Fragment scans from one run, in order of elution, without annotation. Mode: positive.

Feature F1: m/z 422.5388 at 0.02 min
ions = {
    131.001: 100,
    134.994: 18,
    149.014: 89,
    167.024: 45
}

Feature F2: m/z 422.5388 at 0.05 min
ions = {
    131.002: 100,
    149.012: 87,
    167.024: 53,
    180.989: 13
}

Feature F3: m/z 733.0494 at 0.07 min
ions = {
    131.002: 38,
    149.013: 40,
    167.023: 30,
    376.449: 6,
    377.015: 54,
    378.016: 5,
    386.023: 10,
    582.026: 7,
    602.021: 12,
    621.900: 5,
    622.029: 100,
    623.021: 11,
    641.003: 7,
    644.013: 52
}

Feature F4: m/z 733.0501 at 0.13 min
ions = {
    115.035: 10,
    131.000: 29,
    149.011: 31,
    167.022: 23,
    377.016: 43,
    386.023: 13,
    397.030: 5,
    423.043: 6,
    540.017: 9,
    602.023: 13,
    622.029: 100,
    623.028: 19,
    644.010: 52,
    645.010: 7
}

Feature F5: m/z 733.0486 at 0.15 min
ions = {
    115.034: 4,
    131.001: 29,
    149.010: 39,
    167.023: 14,
    376.742: 6,
    377.016: 44,
    379.008: 4,
    386.023: 13,
    602.033: 15,
    622.029: 100,
    623.034: 18,
    644.015: 51
}

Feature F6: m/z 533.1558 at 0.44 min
ions = {
    127.038: 10,
    182.033: 11,
    191.039: 62,
    200.044: 68,
    209.051: 17,
    263.060: 18,
    272.065: 64,
    279.040: 20,
    281.070: 100,
    282.072: 9,
    321.050: 16,
    362.096: 44,
    381.071: 7,
    441.092: 7
}

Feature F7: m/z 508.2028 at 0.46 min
ions = {
    120.080: 82,
    121.084: 7,
    131.049: 3,
    149.060: 6,
    166.086: 100,
    167.089: 11
}

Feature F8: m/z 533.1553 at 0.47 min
ions = {
    182.034: 19,
    191.039: 60,
    200.044: 64,
    209.048: 19,
    261.028: 12,
    263.060: 15,
    272.065: 77,
    279.036: 20,
    281.070: 100,
    282.075: 10,
    321.051: 21,
    353.094: 8,
    362.097: 49,
    363.103: 10
}

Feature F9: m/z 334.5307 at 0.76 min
ions = {
    84.081: 3,
    105.033: 30,
    106.037: 2,
    129.097: 4,
    149.059: 100,
    150.062: 14
}

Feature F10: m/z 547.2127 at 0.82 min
ions = {
    132.082: 4,
    146.059: 5,
    188.070: 100,
    189.075: 17,
    205.096: 28,
    261.019: 3,
    277.003: 7,
    279.037: 5,
    321.046: 3,
    337.103: 3,
    365.113: 3
}

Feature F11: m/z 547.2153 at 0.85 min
ions = {
    146.059: 11,
    188.070: 100,
    189.074: 12,
    205.097: 29,
    206.104: 5,
    261.027: 3,
    276.995: 7,
    279.038: 6,
    321.049: 3,
    365.105: 5
}

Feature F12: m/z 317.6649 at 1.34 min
ions = {
    84.080: 7,
    86.097: 3,
    98.022: 3,
    105.033: 42,
    106.035: 5,
    129.102: 14,
    141.103: 7,
    149.060: 100,
    150.063: 17,
    151.060: 3,
    156.102: 7,
    201.121: 9,
    260.108: 4
}

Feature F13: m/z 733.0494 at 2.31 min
ions = {
    115.040: 11,
    131.002: 13,
    149.009: 14,
    167.021: 19,
    377.015: 43,
    386.020: 11,
    397.032: 8,
    602.024: 9,
    621.971: 14,
    622.031: 100,
    623.039: 15,
    644.009: 61,
    645.013: 17
}

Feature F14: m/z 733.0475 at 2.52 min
ions = {
    115.040: 14,
    131.003: 13,
    149.012: 39,
    167.020: 28,
    377.014: 45,
    602.019: 23,
    622.027: 100,
    623.033: 28,
    640.999: 9,
    644.012: 52,
    645.013: 9
}

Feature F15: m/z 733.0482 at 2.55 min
ions = {
    115.033: 10,
    131.001: 29,
    149.011: 54,
    167.023: 13,
    377.019: 59,
    602.026: 16,
    622.027: 100,
    641.508: 9,
    644.011: 57,
    645.011: 10
}

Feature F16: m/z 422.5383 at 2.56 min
ions = {
    131.000: 63,
    149.012: 100,
    167.022: 44,
    365.111: 19
}

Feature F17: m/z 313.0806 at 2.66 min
ions = {
    98.973: 3,
    102.093: 7,
    105.033: 35,
    131.000: 18,
    149.012: 29,
    149.059: 100,
    150.064: 5,
    167.020: 8,
    221.034: 4
}

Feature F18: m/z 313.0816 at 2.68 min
ions = {
    102.092: 9,
    105.033: 28,
    106.038: 4,
    123.116: 3,
    131.003: 15,
    149.012: 20,
    149.059: 100,
    150.066: 3,
    167.024: 12,
    239.042: 7
}

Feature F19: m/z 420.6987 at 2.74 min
ions = {
    131.000: 80,
    149.013: 100,
    167.024: 28,
    297.488: 36
}

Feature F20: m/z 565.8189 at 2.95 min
ions = {
    129.101: 100,
    136.075: 35,
    141.102: 8,
    169.098: 8,
    200.139: 32,
    207.113: 16,
    240.134: 20,
    384.721: 18,
    448.768: 13,
    449.270: 7,
    478.277: 8,
    495.300: 11,
    529.315: 7,
    565.817: 25
}

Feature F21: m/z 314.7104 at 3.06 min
ions = {
    84.045: 4,
    86.096: 5,
    105.034: 23,
    116.069: 4,
    121.023: 4,
    129.065: 4,
    149.059: 100,
    150.064: 8,
    158.093: 4,
    164.986: 10,
    175.119: 8,
    195.033: 4,
    196.146: 4,
    288.204: 4
}

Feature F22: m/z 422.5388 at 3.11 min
ions = {
    84.044: 27,
    106.045: 25,
    129.103: 29,
    131.001: 100,
    149.011: 83,
    167.020: 24,
    245.133: 25,
    355.705: 27,
    364.178: 31,
    365.099: 29
}

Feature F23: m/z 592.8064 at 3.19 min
ions = {
    110.071: 30,
    129.102: 26,
    130.050: 67,
    147.077: 100,
    217.133: 24,
    244.129: 23,
    245.129: 29,
    248.124: 63,
    316.165: 27,
    339.201: 33,
    466.278: 49,
    494.273: 89,
    495.276: 26,
    592.806: 26
}

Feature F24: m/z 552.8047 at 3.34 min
ions = {
    130.051: 3,
    147.076: 29,
    179.120: 4,
    181.133: 7,
    183.148: 4,
    209.128: 13,
    211.144: 7,
    227.102: 8,
    244.129: 100,
    245.131: 14,
    308.197: 4,
    322.213: 6,
    419.268: 6,
    449.279: 6
}

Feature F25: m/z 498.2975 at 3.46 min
ions = {
    70.066: 6,
    129.102: 17,
    130.049: 12,
    147.076: 38,
    169.134: 5,
    198.087: 6,
    227.103: 11,
    244.129: 100,
    245.132: 12,
    326.183: 9,
    398.240: 6,
    425.252: 7,
    426.236: 9,
    443.261: 10
}

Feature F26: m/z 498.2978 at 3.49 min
ions = {
    70.066: 9,
    129.102: 23,
    130.049: 13,
    147.076: 50,
    169.133: 7,
    198.087: 6,
    227.102: 13,
    244.129: 100,
    245.131: 14,
    326.182: 12,
    398.241: 6,
    425.250: 10,
    426.236: 8,
    443.261: 10
}

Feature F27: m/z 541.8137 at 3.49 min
ions = {
    70.065: 5,
    105.066: 5,
    129.103: 9,
    130.049: 7,
    147.076: 38,
    216.098: 16,
    216.134: 16,
    227.102: 10,
    244.129: 100,
    245.132: 13,
    303.129: 6,
    512.282: 7,
    530.294: 12,
    531.296: 4
}

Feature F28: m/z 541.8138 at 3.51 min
ions = {
    105.066: 5,
    129.101: 8,
    130.049: 9,
    147.076: 37,
    216.097: 19,
    216.135: 16,
    227.102: 9,
    244.129: 100,
    245.132: 14,
    303.131: 7,
    431.224: 5,
    512.281: 6,
    530.292: 13,
    539.185: 5
}

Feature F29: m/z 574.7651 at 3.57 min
ions = {
    86.097: 18,
    128.108: 5,
    129.102: 5,
    130.086: 6,
    136.075: 6,
    147.113: 11,
    173.128: 100,
    174.132: 8,
    201.123: 15,
    226.082: 10,
    310.176: 11,
    355.123: 7,
    411.223: 11,
    425.719: 6
}

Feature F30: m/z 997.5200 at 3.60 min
ions = {
    324.156: 10,
    437.239: 8,
    524.271: 5,
    526.286: 5,
    552.266: 5,
    569.293: 100,
    570.295: 30,
    571.297: 6,
    656.326: 21,
    657.330: 8,
    752.383: 6,
    865.467: 16,
    866.469: 8,
    997.519: 47
}

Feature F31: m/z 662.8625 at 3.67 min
ions = {
    158.092: 52,
    183.149: 29,
    186.087: 100,
    211.143: 24,
    226.117: 16,
    245.114: 18,
    267.145: 10,
    268.128: 14,
    285.155: 75,
    286.159: 13,
    312.192: 19,
    520.788: 39,
    521.292: 20,
    622.030: 15
}

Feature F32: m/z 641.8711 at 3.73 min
ions = {
    70.066: 3,
    129.102: 3,
    130.050: 4,
    147.076: 25,
    173.128: 15,
    201.123: 8,
    216.098: 4,
    216.134: 4,
    227.102: 6,
    244.129: 100,
    245.132: 13,
    303.129: 3,
    398.204: 3,
    503.246: 3
}

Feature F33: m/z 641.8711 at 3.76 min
ions = {
    70.066: 3,
    130.050: 4,
    147.076: 24,
    173.128: 14,
    201.124: 9,
    216.097: 5,
    216.133: 5,
    227.102: 6,
    244.129: 100,
    245.132: 13,
    303.129: 3,
    398.202: 2,
    440.244: 2,
    503.245: 4
}

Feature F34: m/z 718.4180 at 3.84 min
ions = {
    147.076: 14,
    169.133: 29,
    185.165: 21,
    197.128: 17,
    213.159: 15,
    244.129: 100,
    245.132: 13,
    337.104: 20,
    401.157: 41,
    504.244: 14,
    514.282: 18,
    524.318: 18,
    612.341: 16,
    612.845: 14
}

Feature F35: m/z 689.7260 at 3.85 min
ions = {
    129.102: 7,
    147.076: 22,
    173.128: 24,
    201.123: 11,
    226.118: 10,
    227.101: 8,
    244.128: 100,
    245.133: 13,
    354.213: 13,
    425.252: 9,
    470.776: 10,
    504.246: 8,
    514.282: 6,
    524.319: 13
}

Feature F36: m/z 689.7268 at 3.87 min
ions = {
    136.075: 10,
    147.076: 21,
    173.128: 21,
    201.123: 11,
    226.118: 11,
    227.105: 9,
    244.129: 100,
    245.131: 11,
    354.213: 9,
    425.250: 8,
    470.779: 6,
    504.245: 7,
    514.783: 6,
    524.318: 9
}

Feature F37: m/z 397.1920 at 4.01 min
ions = {
    86.099: 9,
    120.080: 6,
    143.116: 7,
    213.095: 25,
    222.100: 7,
    268.113: 100,
    277.120: 8,
    282.108: 20,
    291.111: 12,
    296.055: 9,
    314.067: 9,
    341.147: 14,
    365.116: 7,
    397.186: 15
}

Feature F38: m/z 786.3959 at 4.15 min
ions = {
    129.103: 24,
    132.077: 18,
    147.073: 17,
    159.113: 16,
    187.107: 35,
    217.134: 36,
    233.128: 19,
    243.109: 94,
    244.129: 100,
    245.127: 34,
    261.123: 22,
    390.175: 64,
    424.187: 21,
    640.366: 17
}

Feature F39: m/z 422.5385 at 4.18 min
ions = {
    120.080: 30,
    131.000: 100,
    149.010: 73,
    167.024: 47,
    284.690: 18,
    297.988: 22,
    326.134: 18,
    335.154: 30,
    358.158: 63,
    358.661: 27,
    359.167: 17,
    399.678: 16
}

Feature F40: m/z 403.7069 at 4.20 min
ions = {
    70.065: 23,
    120.080: 100,
    121.084: 12,
    141.101: 14,
    169.097: 17,
    217.133: 30,
    218.135: 6,
    219.148: 47,
    220.150: 8,
    245.115: 45,
    247.143: 35,
    248.146: 6,
    300.171: 9,
    318.182: 11
}

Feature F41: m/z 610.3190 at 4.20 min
ions = {
    129.101: 27,
    143.117: 27,
    171.112: 19,
    186.123: 23,
    217.132: 100,
    218.136: 16,
    227.102: 49,
    245.127: 46,
    326.170: 38,
    333.179: 21,
    403.207: 35,
    480.244: 26,
    525.267: 54,
    525.769: 39
}

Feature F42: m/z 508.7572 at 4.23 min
ions = {
    173.127: 32,
    229.155: 28,
    290.116: 13,
    326.204: 12,
    403.690: 17,
    404.190: 13,
    408.698: 16,
    409.205: 11,
    443.204: 16,
    443.702: 19,
    452.214: 50,
    452.714: 44,
    453.219: 13,
    508.757: 100
}

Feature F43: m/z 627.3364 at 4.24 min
ions = {
    120.080: 9,
    136.075: 15,
    168.103: 17,
    185.165: 14,
    205.051: 7,
    213.160: 17,
    217.133: 8,
    263.137: 8,
    270.118: 13,
    542.009: 7,
    560.012: 7,
    622.032: 9,
    624.033: 100,
    625.035: 20
}

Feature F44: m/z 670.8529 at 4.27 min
ions = {
    136.075: 22,
    173.128: 61,
    201.123: 100,
    202.127: 11,
    217.133: 17,
    245.127: 12,
    270.120: 29,
    300.192: 54,
    301.195: 11,
    337.225: 14,
    439.731: 12,
    502.279: 13,
    634.331: 64,
    635.333: 27
}

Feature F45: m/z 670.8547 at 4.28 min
ions = {
    136.076: 22,
    173.129: 56,
    201.123: 100,
    202.126: 10,
    217.134: 18,
    245.128: 13,
    270.120: 32,
    300.193: 45,
    301.195: 10,
    337.223: 18,
    502.276: 12,
    521.264: 12,
    634.332: 54,
    635.332: 18
}

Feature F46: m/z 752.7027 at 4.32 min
ions = {
    120.081: 16,
    147.076: 18,
    195.114: 10,
    244.129: 72,
    245.132: 10,
    296.161: 11,
    341.183: 100,
    342.185: 23,
    365.120: 8,
    367.235: 7,
    395.232: 10,
    516.728: 8,
    526.264: 8,
    670.284: 11
}

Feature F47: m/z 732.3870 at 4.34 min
ions = {
    136.075: 37,
    147.078: 28,
    200.104: 30,
    217.133: 19,
    230.113: 18,
    244.129: 100,
    245.132: 18,
    317.148: 13,
    502.277: 12,
    530.284: 12,
    540.736: 9,
    622.035: 18,
    703.362: 9,
    728.403: 10
}

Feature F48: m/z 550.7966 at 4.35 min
ions = {
    133.061: 11,
    136.076: 48,
    155.082: 22,
    183.150: 17,
    213.087: 20,
    217.135: 20,
    230.114: 100,
    231.116: 16,
    235.142: 22,
    245.131: 19,
    252.134: 19,
    337.225: 39,
    365.217: 22,
    399.207: 12
}

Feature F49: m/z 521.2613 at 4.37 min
ions = {
    70.067: 17,
    132.078: 43,
    136.076: 39,
    225.125: 16,
    226.082: 21,
    229.157: 32,
    233.132: 23,
    243.110: 100,
    279.137: 67,
    280.143: 21,
    340.164: 17,
    373.155: 19,
    390.183: 54,
    503.266: 19
}

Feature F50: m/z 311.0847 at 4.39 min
ions = {
    92.051: 20,
    108.046: 37,
    127.053: 4,
    141.054: 5,
    154.063: 11,
    155.071: 9,
    156.013: 37,
    156.078: 100,
    157.081: 6,
    173.060: 8,
    218.026: 8,
    230.082: 4,
    245.106: 11,
    311.085: 17
}

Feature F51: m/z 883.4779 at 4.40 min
ions = {
    136.077: 9,
    147.079: 12,
    173.131: 16,
    201.125: 50,
    217.135: 13,
    244.132: 100,
    245.135: 19,
    300.195: 64,
    301.199: 9,
    652.353: 10,
    652.854: 14,
    733.882: 10,
    734.383: 9,
    883.476: 19
}

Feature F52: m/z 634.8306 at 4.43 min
ions = {
    86.098: 16,
    120.084: 14,
    136.079: 19,
    233.135: 9,
    243.117: 11,
    261.126: 10,
    261.167: 10,
    279.140: 100,
    280.142: 18,
    357.157: 9,
    359.209: 12,
    487.208: 10,
    504.226: 9,
    617.314: 11
}

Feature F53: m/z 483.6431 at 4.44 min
ions = {
    84.046: 9,
    84.083: 16,
    86.098: 19,
    101.072: 10,
    129.104: 38,
    132.104: 22,
    136.078: 100,
    183.153: 27,
    197.168: 15,
    200.143: 9,
    211.148: 13,
    339.209: 13,
    393.773: 16,
    407.771: 10
}

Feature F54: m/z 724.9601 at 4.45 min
ions = {
    129.104: 44,
    136.078: 100,
    183.152: 33,
    231.174: 32,
    235.147: 39,
    263.144: 38,
    339.209: 51,
    528.343: 54,
    528.846: 45,
    609.875: 47,
    610.377: 48,
    659.410: 39,
    717.479: 49,
    724.957: 51
}

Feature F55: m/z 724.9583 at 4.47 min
ions = {
    129.105: 34,
    136.078: 100,
    231.172: 41,
    235.148: 40,
    263.142: 43,
    339.208: 38,
    528.344: 56,
    528.845: 46,
    609.876: 56,
    610.376: 39,
    659.409: 36,
    659.910: 33,
    717.478: 53,
    724.956: 34
}

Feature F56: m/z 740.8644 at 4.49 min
ions = {
    166.087: 10,
    167.082: 8,
    185.092: 17,
    217.133: 27,
    226.155: 27,
    233.097: 28,
    245.129: 12,
    261.092: 10,
    263.139: 100,
    264.142: 16,
    326.170: 8,
    389.220: 9,
    610.823: 13,
    714.386: 11
}

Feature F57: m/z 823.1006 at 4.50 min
ions = {
    155.081: 7,
    183.149: 9,
    213.087: 9,
    217.133: 5,
    230.114: 100,
    231.117: 12,
    252.135: 7,
    337.223: 23,
    365.220: 18,
    399.203: 5,
    494.272: 6,
    594.325: 7,
    609.339: 7,
    733.393: 4
}

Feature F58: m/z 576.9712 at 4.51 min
ions = {
    70.067: 12,
    120.080: 9,
    136.076: 38,
    155.081: 27,
    183.148: 34,
    200.105: 12,
    213.087: 12,
    217.136: 10,
    230.114: 100,
    231.116: 11,
    240.171: 15,
    252.134: 23,
    337.225: 34,
    365.221: 23
}

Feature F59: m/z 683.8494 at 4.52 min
ions = {
    120.079: 66,
    129.101: 16,
    169.096: 18,
    217.131: 33,
    219.147: 100,
    220.150: 17,
    227.101: 32,
    245.126: 24,
    247.142: 74,
    318.178: 17,
    326.168: 30,
    480.242: 16,
    525.264: 18,
    560.782: 18
}

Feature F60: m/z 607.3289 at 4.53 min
ions = {
    70.065: 8,
    136.074: 17,
    155.080: 12,
    183.147: 12,
    185.163: 16,
    213.085: 12,
    213.158: 13,
    217.130: 12,
    230.111: 100,
    231.114: 11,
    245.125: 10,
    252.131: 8,
    337.221: 27,
    365.215: 19
}

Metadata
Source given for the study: food metagenome
Acquired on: maXis
Preparation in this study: Standard global foodomics ethanol extraction; C18 reversed-phase UHPLC; Bruker maXis Impact QTOF, positive polarity LC-MS/MS.
Study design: A survey of commercially available and homemade beverages (beer, wine, spirits, coffee, tea, milk, juices, soda, kombucha) profiled by untargeted LC-MS/MS for a global foodomics reference. Samples are different beverage types without designed replicates or interventions.
Method: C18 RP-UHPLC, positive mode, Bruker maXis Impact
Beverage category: milk_cow
Material: kefir, home fermented
Extract: ethanol extraction
Data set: GFOP beverage
Keywords: food, beverage
MassIVE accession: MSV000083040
